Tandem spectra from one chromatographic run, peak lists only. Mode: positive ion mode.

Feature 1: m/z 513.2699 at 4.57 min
mz,intensity
124.0806,24
125.0973,27
141.0942,21
153.0503,24
177.1136,21
193.1075,26
243.1514,25
300.8457,22
414.3441,29
425.6711,23
491.6846,36
494.3166,24
498.4641,28
510.2446,29
510.2880,25
511.1605,27
511.2679,21
513.2662,100

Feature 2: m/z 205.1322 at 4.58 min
mz,intensity
157.9961,16
165.8435,5
176.0778,5
178.1200,25
180.9833,16
182.1061,18
186.1081,21
186.9611,14
186.9801,15
194.0846,14
194.1096,19
196.1348,18
201.0170,10
205.1301,100

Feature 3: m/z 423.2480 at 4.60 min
mz,intensity
121.0379,63
123.1211,82
166.0920,70
173.0952,66
203.1034,58
243.1176,71
265.0247,59
279.0536,59
288.9339,71
300.1221,57
309.1228,55
313.2065,90
318.2387,70
321.1690,58
331.1396,58
358.3125,59
421.2556,78
421.2899,100

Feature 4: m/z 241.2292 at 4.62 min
mz,intensity
97.1102,26
117.0197,36
128.0603,33
134.9822,38
148.0652,36
150.0637,27
160.9954,35
165.1285,38
189.0886,32
201.1330,38
205.1895,29
207.1142,28
208.0426,39
208.1058,34
219.1159,30
220.1116,34
232.1247,39
241.2276,100

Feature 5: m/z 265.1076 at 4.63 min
mz,intensity
97.0670,45
99.0463,49
152.0681,100
153.0605,40
158.0737,49
177.1696,33
177.9621,46
179.0648,44
180.1150,39
205.1296,33
214.9639,51
221.0631,42
229.1584,44
241.8078,60
243.1114,45
249.1806,25
252.1026,45
260.3093,27

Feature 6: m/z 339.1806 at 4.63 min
mz,intensity
122.9911,13
131.0848,17
150.1440,15
161.0811,15
180.0643,18
199.1015,15
208.1487,16
209.0851,11
211.1291,13
271.1077,13
278.9543,11
315.1775,15
320.0867,12
320.6812,11
322.2395,15
328.2006,11
337.1970,11
339.1765,100

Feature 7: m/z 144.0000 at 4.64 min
mz,intensity
84.9570,28
85.0670,27
103.9511,22
104.0180,30
121.9664,100
122.0173,40
127.0359,29
128.8943,31
131.9629,16

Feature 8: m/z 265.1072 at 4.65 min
mz,intensity
95.0844,16
151.1105,15
188.0233,19
188.1487,15
207.0396,21
223.9258,21
230.1650,11
249.1711,12
259.0912,13
260.9514,17
265.1047,100

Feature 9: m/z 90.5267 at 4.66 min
mz,intensity
79.0192,46
82.0167,43
88.0239,100

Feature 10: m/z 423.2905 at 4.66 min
mz,intensity
90.0164,13
99.0403,13
194.1180,13
194.1540,13
220.1236,12
240.2337,100
240.2731,12
241.2374,32
250.1767,12
278.1310,12
311.1941,12
330.7744,12
385.0218,12
401.1765,12
412.1859,14
421.2192,15
421.2706,29
423.2856,48

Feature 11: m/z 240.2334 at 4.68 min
mz,intensity
85.0981,10
109.1092,12
112.1234,10
144.0605,13
149.0589,9
149.0807,4
155.1813,9
183.0817,4
183.1732,3
185.1407,8
189.0882,7
198.1006,11
203.1430,9
229.1160,11
233.8485,4
240.2328,100

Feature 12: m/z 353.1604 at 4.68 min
mz,intensity
169.0527,4
177.0159,5
185.9996,6
233.1465,4
248.9951,4
258.1379,5
267.1277,4
296.8817,4
311.1982,14
312.1955,5
314.1681,4
316.9485,6
333.2180,5
333.2675,5
338.1358,5
339.1387,4
351.1690,4
353.1582,100

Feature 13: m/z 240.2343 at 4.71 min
mz,intensity
83.0865,27
95.0863,19
111.0184,26
113.0668,24
125.1353,21
133.0021,27
149.0565,26
151.9355,18
170.1717,17
180.0935,21
183.1685,28
198.2239,20
200.1326,27
201.0847,19
207.9706,17
217.1211,29
219.1243,29
240.2346,100

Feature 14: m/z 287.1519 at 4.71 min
mz,intensity
86.0401,19
97.0662,20
106.0869,24
107.0822,26
111.1190,22
113.0608,100
114.0629,21
173.1355,26
184.1759,20
211.0711,17
221.2048,31
240.2312,73
241.2389,26
243.2448,19
252.2192,29
274.1187,24
275.7874,20
285.2879,43

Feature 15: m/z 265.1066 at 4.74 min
mz,intensity
84.0867,41
85.9886,35
127.1190,46
135.0561,58
149.0907,28
179.1395,51
180.0270,38
206.8881,37
219.8495,43
243.1063,44
255.1910,55
263.2312,32
265.1033,100

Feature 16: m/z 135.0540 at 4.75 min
mz,intensity
76.1458,11
114.5330,28
133.4775,24
135.0550,100

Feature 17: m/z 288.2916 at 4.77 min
mz,intensity
82.0456,12
83.0521,12
97.0643,16
99.0661,13
109.0630,28
113.0600,34
133.1031,12
183.1841,16
218.0659,13
219.0332,12
223.0932,14
239.1154,13
241.0043,12
242.2496,22
251.1371,12
264.0933,14
286.2999,14
288.2921,100

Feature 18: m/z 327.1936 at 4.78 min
mz,intensity
99.0443,16
105.0509,35
135.0525,100
135.0791,22
161.0608,21
163.1067,24
171.0993,22
188.1460,20
216.1376,23
220.1443,16
225.1925,17
229.0109,16
235.1706,19
259.1265,17
273.1845,20
297.1288,19
325.1965,24
325.2634,16

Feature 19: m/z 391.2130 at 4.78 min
mz,intensity
110.9598,13
122.0422,15
149.0274,13
215.1476,14
227.1846,17
239.8818,15
293.0733,13
293.1312,14
317.1613,16
350.1564,16
355.2699,16
357.2444,14
365.1784,12
373.2226,13
374.2223,15
381.8129,16
389.2638,17
391.2089,100

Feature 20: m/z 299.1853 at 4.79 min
mz,intensity
95.0864,3
101.0616,3
109.0990,3
126.0940,3
143.0670,3
160.0831,3
169.0220,3
189.1706,4
204.9502,3
206.0744,3
228.1120,4
229.7460,3
240.2325,51
250.1077,3
257.0977,3
271.1667,3
271.1930,3
299.1830,100

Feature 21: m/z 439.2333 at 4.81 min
mz,intensity
107.0850,86
139.0773,73
167.0445,68
167.0780,62
176.8390,62
195.1281,59
205.0613,68
274.1092,65
301.0501,62
301.1812,58
313.1999,69
320.1402,61
375.2081,68
421.2113,63
422.3141,68
432.1679,100
437.2265,86
437.2820,76

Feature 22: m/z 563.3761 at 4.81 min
mz,intensity
177.1141,14
197.0973,14
223.1350,11
277.1141,10
321.8506,10
355.1764,20
372.1516,13
415.2389,14
416.2381,11
492.7715,13
509.9966,12
538.8181,10
547.2682,18
549.6763,13
561.2965,12
561.3376,33
561.7867,11
563.3693,100

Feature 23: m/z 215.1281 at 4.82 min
mz,intensity
105.0561,100
106.0611,17
107.0233,16
123.0684,40
133.0573,16
144.0130,19
165.0302,19
169.1616,18
182.1037,16
191.0051,15
192.0868,16
192.1806,18
193.1192,16
194.1016,16
197.0191,17
197.1517,16
202.1185,21
205.1069,14

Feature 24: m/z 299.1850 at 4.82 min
mz,intensity
161.1291,37
192.1006,35
214.1570,50
217.0393,50
219.1718,40
239.7310,32
240.2317,100
241.2454,44
243.1893,40
247.1598,45
256.1196,45
257.2508,31
264.0741,35
276.9086,32
277.0510,36
280.2747,56
296.1219,64
297.2348,43

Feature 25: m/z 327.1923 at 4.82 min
mz,intensity
95.0864,27
135.0520,100
139.0797,31
185.1302,32
195.1365,27
205.1610,32
215.8864,31
226.2265,29
229.1977,24
260.0752,24
263.0800,24
264.2195,29
273.1913,24
286.9264,25
291.1971,40
302.9130,23
308.1310,23
325.2672,55

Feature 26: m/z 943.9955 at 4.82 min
mz,intensity
205.1183,19
214.0639,21
223.0875,21
228.0820,23
391.0359,20
400.2015,22
445.2229,22
445.2565,19
455.1734,23
467.2712,19
468.2115,19
477.2993,21
507.8923,19
646.2282,21
731.6649,19
830.1549,21
924.8466,20
943.9882,100

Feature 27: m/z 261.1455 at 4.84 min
mz,intensity
152.9596,45
156.1268,81
180.9460,100
206.8737,66
217.1505,76
224.9090,58
233.1164,69
234.1256,77
236.9460,90
250.0352,74
252.1467,84

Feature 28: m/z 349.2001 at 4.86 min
mz,intensity
119.0855,14
181.0130,11
181.0558,12
187.1490,16
193.1218,12
196.0850,12
217.1213,15
222.1141,12
233.1529,13
257.1550,11
272.8889,12
283.1488,15
304.1569,11
328.0529,12
331.2161,11
347.1485,12
347.1841,20
349.2000,100

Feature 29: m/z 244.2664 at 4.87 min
mz,intensity
99.0780,21
107.9677,14
128.9530,28
173.0928,20
176.0147,20
181.1575,16
182.8667,6
190.1731,20
205.1325,22
208.1803,19
215.0718,19
218.1277,20
225.1478,14
226.1893,22
227.7516,17
229.1765,10
229.2669,7
244.2631,100

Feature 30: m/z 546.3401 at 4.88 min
mz,intensity
115.0764,47
121.0993,47
143.1051,48
173.1032,58
177.0638,48
231.1287,47
247.1285,51
340.1361,51
342.0204,49
373.2420,49
387.1949,65
408.2145,76
433.1814,57
512.3057,57
524.6162,55
543.2996,51
543.3442,51
544.3316,100

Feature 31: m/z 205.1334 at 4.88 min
mz,intensity
117.9768,100
126.0382,72
178.1187,36
195.0892,98
203.0923,92

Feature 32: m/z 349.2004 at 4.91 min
mz,intensity
137.1000,9
156.0747,9
157.1225,9
177.0903,10
183.1142,9
196.1017,8
245.1969,7
254.1594,8
256.1131,8
261.3243,8
316.9313,7
325.6653,9
336.4123,8
342.7012,8
344.9619,9
347.1788,13
347.2411,9
349.1960,100

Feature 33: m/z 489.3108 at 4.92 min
mz,intensity
122.1126,52
138.1336,38
209.8710,35
213.0639,36
221.1134,37
237.0287,35
310.2677,41
355.2138,36
370.7792,52
385.1938,37
420.0243,37
445.1514,39
455.1859,39
457.3271,36
461.2014,35
479.7548,40
483.2855,43
487.3011,100

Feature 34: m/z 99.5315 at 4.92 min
mz,intensity
79.0169,100

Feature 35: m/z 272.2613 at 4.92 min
mz,intensity
95.0845,81
104.0707,83
121.0337,79
144.1061,100
159.9824,79
189.1158,83
211.2071,62
215.1243,78
217.1594,72
222.9419,69
228.2171,66
236.2363,72
237.1788,62
244.1268,76
254.2514,69
255.1210,57
255.1719,64
264.1677,97

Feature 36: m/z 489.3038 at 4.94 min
mz,intensity
110.0671,18
213.1395,23
220.9330,17
232.1397,23
244.1393,18
249.1493,18
250.1895,18
279.1371,21
349.1388,19
353.1888,23
360.1526,19
370.1668,18
378.1726,18
405.1263,17
412.2953,23
484.8390,17
487.2263,19
489.3046,100

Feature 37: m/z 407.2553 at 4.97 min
mz,intensity
121.0403,32
173.0458,37
173.1348,37
207.0484,32
213.1251,30
226.1069,29
230.2498,53
251.1122,31
287.1354,28
313.0839,31
319.1590,30
319.1945,32
338.6964,31
339.8137,34
354.2476,29
389.2342,72
403.8905,34
407.2555,100

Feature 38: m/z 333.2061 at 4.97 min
mz,intensity
101.0596,40
111.0836,46
125.0933,33
155.1420,33
161.0307,44
167.1500,36
170.0709,33
200.1414,32
201.1274,32
209.1572,47
219.1100,34
230.9142,33
289.1848,34
319.1838,32
321.1447,37
326.1539,39
327.1460,40
333.2030,100

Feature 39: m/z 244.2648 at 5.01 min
mz,intensity
95.0845,17
114.1034,16
129.0773,17
135.0515,9
151.0471,2
163.1450,18
179.1821,13
181.1629,11
189.0995,17
209.1485,16
221.0573,18
221.0868,11
222.0638,18
223.1172,18
226.1726,19
226.2519,16
240.9335,17
244.2645,100

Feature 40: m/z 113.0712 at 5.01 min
mz,intensity
86.0662,100

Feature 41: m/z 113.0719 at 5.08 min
mz,intensity
86.0613,72
113.0712,100

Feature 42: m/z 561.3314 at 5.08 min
mz,intensity
163.1170,55
183.1089,54
226.9659,49
245.1392,80
311.1540,56
347.2486,53
388.2419,86
412.4164,58
419.2380,51
446.2683,55
451.2526,49
467.9059,81
471.9975,53
523.2596,51
525.3143,54
556.3176,55
559.3055,60
561.3378,100

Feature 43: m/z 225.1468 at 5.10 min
mz,intensity
127.1235,28
144.0011,33
146.1331,26
158.9577,45
159.9749,41
163.9411,28
178.9984,46
179.1474,40
180.1257,48
183.9199,34
184.9652,29
184.9868,34
191.1728,32
199.8797,25
201.1470,36
203.1065,100
203.9436,32
225.1451,80

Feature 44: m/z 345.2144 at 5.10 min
mz,intensity
125.0977,66
157.0851,72
163.0764,57
164.0735,66
171.1044,100
176.0966,78
189.1220,83
197.0414,58
218.8097,65
233.1044,94
239.1740,58
241.2423,57
259.0818,80
286.1184,65
291.1903,72
305.1359,58
327.2091,58
343.2980,72

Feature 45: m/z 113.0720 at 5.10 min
mz,intensity
86.0626,85
86.1103,48
94.9313,24
113.0685,100

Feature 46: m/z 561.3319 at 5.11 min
mz,intensity
171.1359,39
177.1089,32
231.1227,53
243.1242,36
278.1345,32
335.1769,37
374.2303,42
403.1871,36
405.0142,34
445.2504,33
502.6527,34
504.0315,34
507.9864,40
515.2652,41
535.6431,34
543.3128,43
559.3195,93
561.3396,100

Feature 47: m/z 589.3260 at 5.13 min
mz,intensity
157.0856,50
171.1033,72
196.0236,41
214.1147,61
227.1271,100
287.1148,46
360.0051,37
365.2012,36
383.2084,41
397.2181,89
398.2182,38
401.2129,86
415.2371,41
513.3027,35
553.3782,36
554.3038,44
571.3157,79
587.3244,38

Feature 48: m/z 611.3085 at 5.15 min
mz,intensity
89.0609,16
95.0495,15
127.0785,20
187.0836,16
191.1039,16
354.2622,14
385.1842,16
418.2732,14
423.2037,16
424.1956,15
424.2213,16
437.2178,39
466.2422,17
529.2819,15
608.8914,22
609.3305,25
609.3727,15
611.3054,100

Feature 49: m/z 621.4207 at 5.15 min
mz,intensity
107.9717,11
156.1094,10
175.0950,13
283.1353,11
313.0343,10
373.1919,11
393.2223,10
432.0188,13
495.3219,10
519.2725,12
553.2068,12
572.5810,11
608.3937,13
618.4276,10
619.4055,25
619.4637,12
619.7885,10
621.4181,100

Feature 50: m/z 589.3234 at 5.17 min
mz,intensity
157.0877,45
166.0923,53
171.0943,45
185.1005,43
227.1283,100
227.1700,46
270.8034,44
309.1618,50
322.1826,44
361.6641,45
383.2107,61
397.2245,62
398.2402,59
401.2229,63
415.2366,62
463.9693,53
516.2770,45
586.6394,46

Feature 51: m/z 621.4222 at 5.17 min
mz,intensity
83.9591,6
116.0771,8
149.1344,6
157.0204,7
262.1160,7
337.1205,7
367.2149,6
398.6633,7
415.2568,7
453.1771,6
466.1825,7
528.9210,6
533.2891,6
537.3984,6
565.2523,7
580.1543,6
619.4097,31
621.4203,100

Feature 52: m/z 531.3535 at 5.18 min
mz,intensity
149.0640,24
150.1319,25
161.1241,19
189.1132,29
193.1081,21
209.1284,26
282.1525,22
305.1290,21
372.2169,21
381.1567,20
381.8521,22
421.2318,26
439.2213,21
455.5130,21
477.3404,24
506.7724,22
523.7968,21
531.3499,100

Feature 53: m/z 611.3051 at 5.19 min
mz,intensity
183.0739,12
229.1434,15
249.1461,11
269.1008,12
314.8810,12
401.2051,11
409.6825,16
423.2054,19
437.2040,14
462.9201,13
482.9621,11
493.2528,11
515.3148,14
548.3156,12
582.7870,13
608.3519,20
609.3145,28
611.3053,100

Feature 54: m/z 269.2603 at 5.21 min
mz,intensity
83.0901,33
111.1191,36
168.1490,27
172.1807,29
198.0029,30
199.1014,32
209.9084,45
227.0647,37
233.2014,27
235.2042,23
236.0926,39
240.0975,23
245.1003,38
249.1303,29
250.2460,42
250.9922,23
261.1313,28
269.2575,100

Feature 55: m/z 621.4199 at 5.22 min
mz,intensity
158.0837,21
209.0420,15
224.1253,19
236.2057,17
256.1640,18
295.1210,16
323.1541,18
324.6969,18
325.1342,16
382.2328,16
440.2093,17
494.3000,17
497.7373,19
572.5572,19
594.2311,17
619.3413,17
619.3948,37
621.4170,100

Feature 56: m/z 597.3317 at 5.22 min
mz,intensity
83.0448,29
110.1213,24
128.9507,24
151.0348,24
199.1744,32
201.1553,26
213.0407,26
225.1000,27
239.1277,27
251.1939,27
276.9515,35
310.1590,24
410.1092,24
492.2813,24
520.0751,25
594.3669,35
595.3516,39
597.3269,100

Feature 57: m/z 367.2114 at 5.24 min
mz,intensity
81.0720,14
84.0428,17
125.0552,14
131.0823,13
139.0044,17
149.1293,12
189.0636,20
215.1474,13
227.0645,12
237.0897,19
239.8723,13
263.0694,14
268.2598,17
271.0124,12
350.3124,15
361.3609,13
365.2313,13
367.2092,100

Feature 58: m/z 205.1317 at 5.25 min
mz,intensity
116.9764,36
145.1032,27
169.0114,30
179.0833,14
181.0930,29
182.1115,40
189.0609,50
191.1147,43
192.0865,20
205.1350,100

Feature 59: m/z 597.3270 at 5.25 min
mz,intensity
85.0632,20
117.0948,21
131.0709,23
131.1051,21
147.0840,21
183.1436,22
203.1119,22
245.0720,21
327.9084,24
367.1952,21
437.1933,31
440.2715,20
459.4897,21
475.8459,20
539.8068,20
565.2276,21
595.3574,44
597.3298,100

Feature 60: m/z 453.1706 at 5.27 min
mz,intensity
123.1145,22
222.2561,21
225.1535,29
268.2626,100
269.2834,39
283.1752,30
285.1096,23
299.1822,22
301.1330,24
304.1045,25
324.6536,29
348.3497,20
379.1164,24
387.1240,21
427.2735,24
434.2868,24
451.3170,28
453.1674,95

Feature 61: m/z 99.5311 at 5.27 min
mz,intensity
79.0186,92
80.0189,81
82.9360,49
88.0254,100
97.0297,78

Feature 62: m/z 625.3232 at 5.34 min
mz,intensity
107.0829,9
129.0931,8
171.1046,11
211.0951,13
227.1250,14
265.0995,9
283.2023,9
378.1261,8
397.1198,8
405.8270,9
407.1503,11
421.2112,8
428.2077,9
436.1129,9
437.2119,19
468.2973,9
623.2999,8
625.3187,100

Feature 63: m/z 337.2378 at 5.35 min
mz,intensity
93.0705,25
99.0423,28
133.0619,29
157.1001,31
165.1298,28
171.1072,32
177.1061,36
231.1166,29
277.1369,26
287.1891,26
291.2411,29
295.1404,27
303.7095,29
306.1719,37
315.1599,43
321.1943,29
335.2224,83
337.2346,100

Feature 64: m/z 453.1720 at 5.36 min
mz,intensity
83.0830,16
85.0909,23
139.0750,15
157.2024,19
163.0409,18
268.2762,16
271.0686,15
296.0947,20
328.1432,16
333.6895,19
337.2411,15
356.7112,20
387.6845,16
430.1281,16
436.3500,15
444.2122,18
450.2794,15
453.1686,100

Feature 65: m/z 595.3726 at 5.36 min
mz,intensity
99.0404,12
209.1140,11
237.8686,10
238.2154,10
248.1051,10
267.1600,11
302.1866,12
345.9306,12
366.0992,11
405.2386,10
440.7524,11
455.2966,9
478.6711,12
487.7295,10
541.2321,10
551.3773,9
593.3314,15
595.3641,100

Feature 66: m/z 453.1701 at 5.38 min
mz,intensity
165.1299,17
183.1170,17
229.0683,16
267.1242,17
300.2639,14
309.8896,16
327.0632,14
343.1987,18
347.0968,22
351.1511,15
353.1292,21
357.1772,21
402.3083,15
407.9455,15
429.1345,14
446.0543,14
451.2617,38
453.1647,100

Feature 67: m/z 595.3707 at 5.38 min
mz,intensity
128.1076,8
253.1871,9
275.1277,8
283.1690,7
310.0577,7
356.1780,8
375.2391,7
382.1748,9
385.2760,9
437.1971,9
485.7111,8
488.7578,7
507.2203,10
551.3783,12
592.3036,8
593.3342,12
593.3819,13
595.3646,100

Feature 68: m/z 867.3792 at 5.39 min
mz,intensity
147.0650,37
179.0464,39
188.1053,32
248.1396,45
265.1774,34
323.2080,37
377.1022,32
437.1985,50
453.1661,100
453.2297,37
454.1746,34
455.1702,34
465.1225,33
506.3338,36
562.3198,33
601.2596,34
618.0227,43
864.4918,34

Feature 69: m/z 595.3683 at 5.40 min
mz,intensity
167.1167,9
208.1031,9
223.1739,9
250.7973,10
267.2350,9
365.0005,9
387.1970,9
417.1683,9
437.1858,9
444.1455,9
446.5463,9
450.0119,13
575.3551,11
577.3605,9
593.2802,11
593.3351,16
593.4001,17
595.3688,100

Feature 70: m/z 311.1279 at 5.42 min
mz,intensity
83.0938,8
91.0554,7
105.0734,6
109.1023,9
142.9372,32
155.1097,6
160.9499,7
215.0893,8
218.1013,8
233.1620,6
245.0693,7
251.1625,7
263.0666,7
266.1465,7
277.2198,7
309.1276,13
309.2144,7
311.1273,100

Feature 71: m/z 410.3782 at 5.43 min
mz,intensity
133.1035,16
140.9154,15
147.1234,18
170.1549,15
228.9508,20
259.1907,20
264.2227,16
266.1368,15
278.1942,17
321.2871,17
321.3263,15
328.6512,16
348.3281,18
373.0883,15
376.3205,23
377.3120,25
394.1608,18
410.3749,100

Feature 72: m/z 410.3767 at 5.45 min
mz,intensity
111.1169,17
111.1442,18
113.0583,21
121.1058,17
151.1667,18
177.9328,18
179.9788,16
256.1384,24
265.1025,20
303.2935,23
338.3445,24
348.3294,38
352.1651,18
354.1460,23
376.3233,46
393.3474,31
393.7144,17
410.3784,100

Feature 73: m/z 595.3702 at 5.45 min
mz,intensity
133.0847,23
169.0166,13
199.9891,11
247.0564,11
248.1674,11
265.1544,10
311.1272,32
311.1825,12
313.0975,14
325.6615,10
343.2498,10
345.1574,14
384.8656,10
443.0763,10
481.1146,11
560.4717,12
593.3189,14
595.3682,100

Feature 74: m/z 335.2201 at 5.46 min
mz,intensity
130.1096,43
137.0627,34
147.0914,46
163.1118,27
188.0232,40
197.0468,27
197.9944,39
223.1377,38
225.1566,25
234.2260,27
249.0894,42
271.3401,29
295.2256,65
297.9520,53
313.7700,34
317.0939,32
333.2040,68
335.2180,100

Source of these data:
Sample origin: Homo sapiens
MS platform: maXis
Sample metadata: material: mobile phone surface swab; extract: ethanol-water (1:1); method: C18 reverse phase, ESI positive, maXis
Dataset: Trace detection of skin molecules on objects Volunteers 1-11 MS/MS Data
